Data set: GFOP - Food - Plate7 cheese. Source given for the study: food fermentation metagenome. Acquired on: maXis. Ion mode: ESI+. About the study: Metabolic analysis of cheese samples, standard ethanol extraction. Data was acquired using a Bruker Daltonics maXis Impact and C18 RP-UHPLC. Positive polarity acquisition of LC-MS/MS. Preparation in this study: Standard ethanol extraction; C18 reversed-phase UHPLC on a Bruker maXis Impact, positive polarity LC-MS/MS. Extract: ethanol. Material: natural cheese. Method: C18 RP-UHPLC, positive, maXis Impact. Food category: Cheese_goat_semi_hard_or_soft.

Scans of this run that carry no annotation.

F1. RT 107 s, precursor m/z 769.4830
# peak_mz  norm. int.
116.071  165
171.148  124
187.107  999
188.111  119
199.144  393
200.149  45
270.181  535
271.183  85
385.244  620
386.249  127

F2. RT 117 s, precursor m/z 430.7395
# peak_mz  norm. int.
84.083  148
129.102  230
138.053  389
171.145  190
173.129  173
183.150  344
235.106  255
239.137  296
336.188  999
337.195  316

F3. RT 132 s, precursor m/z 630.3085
# peak_mz  norm. int.
185.092  157
186.087  265
245.113  999
246.115  143
299.171  402
332.145  358
368.194  228
386.204  261
612.295  209
630.309  274

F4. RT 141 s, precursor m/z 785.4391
# peak_mz  norm. int.
227.101  90
356.145  303
357.149  51
389.239  61
469.230  90
526.250  74
615.334  340
616.338  111
639.332  52
785.439  999

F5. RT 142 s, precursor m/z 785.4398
# peak_mz  norm. int.
227.102  106
260.196  51
356.145  384
357.147  69
389.240  67
469.229  109
526.249  77
615.336  345
616.337  133
785.440  999

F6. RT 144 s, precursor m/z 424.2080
# peak_mz  norm. int.
86.097  218
102.054  114
129.067  168
136.074  385
165.055  231
170.119  138
182.081  204
197.128  311
215.138  999
216.139  88

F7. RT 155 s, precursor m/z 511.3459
# peak_mz  norm. int.
116.068  92
117.072  53
120.082  193
154.083  137
263.138  124
264.141  199
267.131  106
267.168  999
268.171  144
314.171  66

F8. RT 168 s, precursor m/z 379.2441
# peak_mz  norm. int.
70.066  110
110.071  102
136.075  547
137.078  95
147.041  69
215.138  999
216.142  183
221.139  70
233.126  81
272.134  112

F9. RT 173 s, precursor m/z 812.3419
# peak_mz  norm. int.
270.109  223
330.165  236
341.181  228
369.176  502
385.206  212
468.245  430
516.228  349
567.312  428
714.366  405
812.341  999

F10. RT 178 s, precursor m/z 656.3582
# peak_mz  norm. int.
183.148  592
211.143  596
217.117  255
230.112  643
312.190  568
331.159  410
440.248  538
523.285  463
541.295  825
656.358  999

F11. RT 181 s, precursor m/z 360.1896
# peak_mz  norm. int.
70.065  179
86.097  48
98.061  51
116.069  248
120.079  627
121.083  49
213.122  999
214.124  92
217.132  200
245.126  91

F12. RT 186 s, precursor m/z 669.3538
# peak_mz  norm. int.
155.080  158
183.148  184
230.113  999
231.114  138
412.254  329
422.238  135
440.248  419
622.026  678
666.427  207
669.356  323
